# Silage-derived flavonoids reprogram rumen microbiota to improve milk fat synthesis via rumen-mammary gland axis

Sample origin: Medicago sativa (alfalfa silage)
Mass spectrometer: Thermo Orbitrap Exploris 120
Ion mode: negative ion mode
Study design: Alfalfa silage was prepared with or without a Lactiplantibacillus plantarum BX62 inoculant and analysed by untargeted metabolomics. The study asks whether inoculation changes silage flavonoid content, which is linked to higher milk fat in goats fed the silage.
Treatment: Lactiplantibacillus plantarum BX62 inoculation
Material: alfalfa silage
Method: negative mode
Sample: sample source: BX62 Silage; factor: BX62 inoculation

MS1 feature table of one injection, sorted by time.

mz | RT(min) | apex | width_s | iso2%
561.2531 | 2.89 | 9.6e5 | 6 | -
422.0802 | 2.89 | 9.6e5 | 2 | -
137.0153 | 2.89 | 5.9e6 | 7 | -
136.0525 | 2.89 | 3.1e6 | 3 | -
137.0135 | 2.89 | 2.9e6 | 7 | -
763.2796 | 2.89 | 2.2e6 | 3 | -
411.1195 | 2.89 | 2.2e6 | 4 | -
639.1523 | 2.89 | 2.0e6 | 4 | -
215.1277 | 2.89 | 1.9e6 | 6 | -
799.3797 | 2.89 | 1.9e6 | 3 | -
663.2852 | 2.89 | 1.5e6 | 3 | -
603.1824 | 2.89 | 1.3e6 | 1 | -
435.2012 | 2.89 | 1.1e6 | 1 | -
350.1627 | 2.90 | 5.1e6 | 4 | -
419.2057 | 2.90 | 4.5e6 | 3 | -
317.1018 | 2.90 | 3.9e6 | 3 | -
627.2276 | 2.90 | 2.1e6 | 4 | -
327.1550 | 2.90 | 1.9e6 | 4 | -
705.2387 | 2.90 | 1.4e6 | 3 | -
413.1200 | 2.90 | 1.4e6 | 3 | -
231.0420 | 2.90 | 1.3e6 | 3 | -
479.0815 | 2.90 | 5.3e6 | 5 | -
355.0788 | 2.90 | 1.3e6 | 3 | -
540.1955 | 2.90 | 1.2e6 | 3 | -
592.2382 | 2.90 | 1.1e6 | 2 | -
417.1174 | 2.91 | 2.4e6 | 4 | -
96.9597 | 2.91 | 2.3e6 | 49 | -
492.1974 | 2.91 | 1.9e6 | 3 | -
326.0947 | 2.91 | 1.5e6 | 5 | -
723.2267 | 2.91 | 1.2e6 | 3 | -
359.1236 | 2.91 | 1.2e6 | 3 | -
361.1392 | 2.91 | 1.1e6 | 2 | -
695.2546 | 2.92 | 7.2e6 | 3 | 10
233.1385 | 2.92 | 4.5e6 | 4 | -
244.1181 | 2.92 | 3.1e6 | 4 | -
191.0343 | 2.92 | 2.9e6 | 3 | -
555.1836 | 2.92 | 1.7e6 | 3 | -
341.1015 | 2.92 | 1.5e6 | 3 | -
213.1122 | 2.92 | 2.2e6 | 3 | -
554.1758 | 2.92 | 1.7e6 | 7 | -
